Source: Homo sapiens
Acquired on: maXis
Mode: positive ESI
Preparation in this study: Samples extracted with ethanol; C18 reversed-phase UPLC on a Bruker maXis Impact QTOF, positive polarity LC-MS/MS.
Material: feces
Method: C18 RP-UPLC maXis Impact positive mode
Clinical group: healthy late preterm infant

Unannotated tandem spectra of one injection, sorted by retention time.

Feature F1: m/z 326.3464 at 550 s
88.077:5 284.297:16 324.182:4 324.331:11 326.346:100

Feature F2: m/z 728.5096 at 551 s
99.081:1 117.092:3 133.100:1 157.107:2 157.123:1 175.134:3 176.138:1 186.124:3 233.177:2 291.222:1 295.015:2 313.026:2 313.203:1 331.215:1 337.112:1 369.082:1 371.243:2 389.259:4 390.261:1 429.292:1 445.285:1 447.295:5 505.342:4 561.366:1 563.382:3 621.434:3 622.427:1 679.470:2 724.983:2 725.404:1 725.480:3 725.575:1 725.984:1 726.413:1 726.527:1 728.509:100

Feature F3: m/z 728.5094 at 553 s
99.083:1 115.077:1 117.093:5 157.105:2 175.134:3 186.127:3 215.146:1 233.177:1 291.221:1 313.205:2 331.217:2 337.110:4 338.110:1 387.240:1 389.257:4 390.258:1 429.282:1 447.301:4 448.305:1 505.339:3 506.348:1 561.376:1 563.384:2 564.381:1 621.424:3 622.424:1 679.476:2 680.472:1 724.978:1 725.421:2 726.503:1 728.510:100

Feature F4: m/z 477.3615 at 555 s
337.106:2 362.204:2 418.255:2 475.387:2 477.362:100

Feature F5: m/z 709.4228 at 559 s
115.076:1 117.091:1 365.141:25 366.144:5 521.199:1 523.228:1 551.281:1 577.269:3 579.283:4 580.283:1 595.280:1 597.297:1 605.338:1 607.351:1 633.332:1 651.345:8 652.349:2 653.359:9 654.357:2 706.482:2 706.980:2 707.408:49 707.482:3 709.423:100

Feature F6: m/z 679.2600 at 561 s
184.076:5 337.109:54 338.114:11 365.141:100 366.144:21 367.147:3 677.479:3

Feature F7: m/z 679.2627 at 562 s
184.075:4 337.109:50 338.112:12 365.141:100 366.144:22 367.146:3 677.471:5

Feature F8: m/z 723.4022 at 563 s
133.104:1 337.109:2 521.272:2 537.206:1 555.216:2 593.264:2 593.336:3 594.254:2 594.340:2 611.274:4 612.282:2 621.335:5 622.334:2 667.339:16 668.343:6 669.341:2 720.499:3 721.413:3 721.491:3 721.516:4 723.402:100

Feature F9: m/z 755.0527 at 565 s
87.046:14 99.083:14 108.089:18 115.080:15 117.092:100 157.108:28 157.122:28 175.135:65 176.135:12 186.127:55 215.149:14 233.178:39 244.168:13 291.218:13 313.205:28 331.213:32 371.248:12 389.255:61 390.262:12 445.236:17 447.298:89 448.306:12 505.342:63 506.351:22 561.367:13 563.386:56 564.390:19 619.409:12 621.426:65 622.434:21 679.469:43 680.465:20 737.509:38 738.537:11 751.434:13 753.507:14

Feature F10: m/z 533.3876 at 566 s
223.138:2 249.111:2 277.143:1 381.805:2 426.802:1 531.390:10 533.388:100

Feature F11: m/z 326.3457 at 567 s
88.079:5 102.093:9 116.974:9 118.968:4 139.990:11 141.985:4 145.101:4 172.170:3 228.895:4 233.900:6 238.879:5 243.891:3 251.915:8 261.898:6 279.902:3 284.301:4 324.252:3 326.346:100

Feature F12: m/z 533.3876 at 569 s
95.088:1 149.096:1 149.135:1 153.130:1 249.114:1 262.258:1 381.810:1 426.807:1 531.383:3 533.387:100

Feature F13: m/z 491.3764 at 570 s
125.060:3 161.099:6 163.112:3 189.094:5 209.119:5 320.160:3 375.213:3 376.211:3 432.285:3 488.379:6 489.370:6 491.378:100

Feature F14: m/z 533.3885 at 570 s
121.103:1 195.102:1 249.108:1 251.131:2 275.125:1 282.284:1 319.142:2 336.804:1 354.814:1 375.216:9 376.215:2 426.800:2 431.275:4 487.334:2 531.389:9 533.388:100

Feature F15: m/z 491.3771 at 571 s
109.103:5 161.102:6 189.094:6 263.086:6 319.151:7 320.153:10 336.804:5 375.214:5 376.217:30 377.227:6 432.274:8 488.373:8 489.324:9 489.368:12 489.422:5 491.375:100

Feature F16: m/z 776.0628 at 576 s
99.082:26 108.087:25 115.077:34 117.093:86 118.094:11 137.109:13 157.106:37 157.123:45 175.135:100 186.127:40 233.178:45 313.201:23 331.213:27 332.218:12 371.245:25 389.255:77 429.287:15 445.283:11 447.301:83 448.305:20 487.328:10 503.330:11 505.340:86 506.344:28 545.381:15 563.381:78 564.391:23 621.425:46 622.432:22 677.448:13 679.470:56 680.468:15 735.503:11 737.510:38 738.513:10 773.536:15

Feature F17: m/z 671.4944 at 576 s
109.101:4 171.105:4 189.117:3 205.197:3 227.129:4 229.190:3 317.174:5 335.227:9 369.230:4 369.268:4 387.239:4 389.241:6 391.249:7 411.367:5 417.228:4 424.369:5 503.374:7 504.383:4 653.498:3 668.475:4 668.522:4 669.475:23 671.494:100

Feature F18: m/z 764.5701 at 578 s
79.068:4 87.046:40 99.081:35 108.087:59 115.077:48 116.080:7 117.093:100 137.107:36 157.124:31 158.127:5 159.141:10 166.130:21 175.135:74 176.138:7 184.076:8 193.154:5 204.162:7 215.168:5 233.177:39 234.180:7 291.223:9 309.229:7 337.107:13 367.276:8 368.280:5 425.319:8 761.474:6 761.536:8 762.503:7 762.578:6

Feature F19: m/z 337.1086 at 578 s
86.062:2 95.087:3 131.002:2 308.898:3 335.183:6 337.108:100

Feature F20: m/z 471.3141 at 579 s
149.063:8 215.107:13 309.280:5 469.397:5 471.314:100

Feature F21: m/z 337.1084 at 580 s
79.058:3 95.086:3 105.035:3 335.189:8 337.109:100

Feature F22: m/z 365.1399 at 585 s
81.074:2 105.033:3 135.120:2 172.174:3 200.203:3 243.105:6 324.326:2 349.203:2 365.141:100

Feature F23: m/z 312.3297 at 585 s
74.062:4 81.072:3 105.035:25 116.969:3 149.061:64 150.065:3 256.267:3 312.330:100

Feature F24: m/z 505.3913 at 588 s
81.072:2 123.118:2 229.183:3 262.226:2 262.257:8 503.314:2 503.379:5 505.390:100

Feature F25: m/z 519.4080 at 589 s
81.071:4 151.114:3 163.077:8 171.141:3 233.118:23 234.119:4 235.133:100 236.136:8 237.145:3 251.049:5 307.109:4 321.281:10 322.291:3 363.178:6 517.347:7 517.393:36 519.409:50

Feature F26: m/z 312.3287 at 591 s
105.034:30 149.061:100 150.067:4 312.329:25

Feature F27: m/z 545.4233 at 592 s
261.148:100 262.152:16 337.109:2 389.306:3 397.350:2 543.393:3 545.424:54

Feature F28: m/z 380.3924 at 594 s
156.141:25 296.299:5 306.316:9 380.394:100

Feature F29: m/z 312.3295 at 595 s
95.052:5 105.035:45 149.061:100 312.329:63

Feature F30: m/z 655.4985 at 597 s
95.086:2 119.084:4 151.113:2 301.217:2 317.212:2 319.229:7 337.108:22 337.278:7 338.112:25 338.287:2 339.110:5 339.295:2 375.250:6 401.231:2 411.363:2 615.505:2 652.468:2 652.529:4 653.409:2 653.482:15 653.535:20 655.496:100

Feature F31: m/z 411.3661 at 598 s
81.070:16 107.087:5 109.101:6 119.087:6 137.133:5 145.102:8 151.076:10 157.102:6 159.118:5 161.098:5 409.341:5 411.368:100

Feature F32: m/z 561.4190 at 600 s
121.103:1 149.132:2 185.155:2 275.126:9 277.144:1 277.215:3 282.279:2 303.198:2 310.316:2 389.253:2 438.307:2 558.464:1 559.402:14 561.419:100

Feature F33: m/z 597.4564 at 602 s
95.087:3 133.103:4 135.116:3 157.107:4 161.135:4 163.114:3 195.103:4 315.161:19 317.173:10 317.209:13 318.216:3 319.198:4 319.226:5 411.366:100 412.370:30 413.378:4 423.365:6 424.367:5 531.410:3 595.364:6 595.446:5 595.496:3 597.464:28

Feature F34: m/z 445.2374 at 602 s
81.072:5 83.082:5 135.084:5 135.121:5 165.090:5 179.070:9 259.037:6 315.100:9 316.103:6 333.114:7 389.176:19 443.248:5 443.339:100 445.235:38

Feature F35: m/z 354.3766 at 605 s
83.086:1 88.078:3 102.093:3 114.093:2 116.110:1 354.377:100

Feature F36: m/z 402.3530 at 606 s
83.087:2 108.057:4 109.065:2 121.066:5 136.053:29 137.061:100 138.068:46 139.070:3 149.061:4 149.097:4 150.069:10 151.077:4 159.082:3 163.076:13 164.079:2 177.093:77 178.097:10 191.109:6 192.114:3 399.311:3 400.317:2 402.354:55

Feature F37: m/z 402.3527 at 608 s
83.087:3 97.104:2 107.052:2 108.059:6 109.065:5 121.064:4 123.045:3 124.052:2 136.053:40 137.061:100 138.068:53 139.071:3 149.061:4 149.097:3 150.069:19 151.076:3 163.076:16 164.081:2 177.092:83 178.097:12 191.107:5 399.313:4 400.316:6 402.352:55

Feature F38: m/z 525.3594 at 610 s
127.077:3 133.085:3 151.114:3 243.136:9 270.281:4 522.436:2 522.568:29 523.435:3 523.567:17 523.609:6 525.360:100

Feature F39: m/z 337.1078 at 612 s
83.086:8 95.088:7 97.101:5 107.085:12 114.091:5 121.105:7 125.098:5 135.121:10 163.149:6 335.124:5 335.187:13 337.109:100

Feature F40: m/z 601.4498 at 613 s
315.162:4 317.175:100 318.179:18 319.191:51 320.192:9 393.356:2 411.365:21 412.371:7 598.467:5 599.469:22 601.449:41
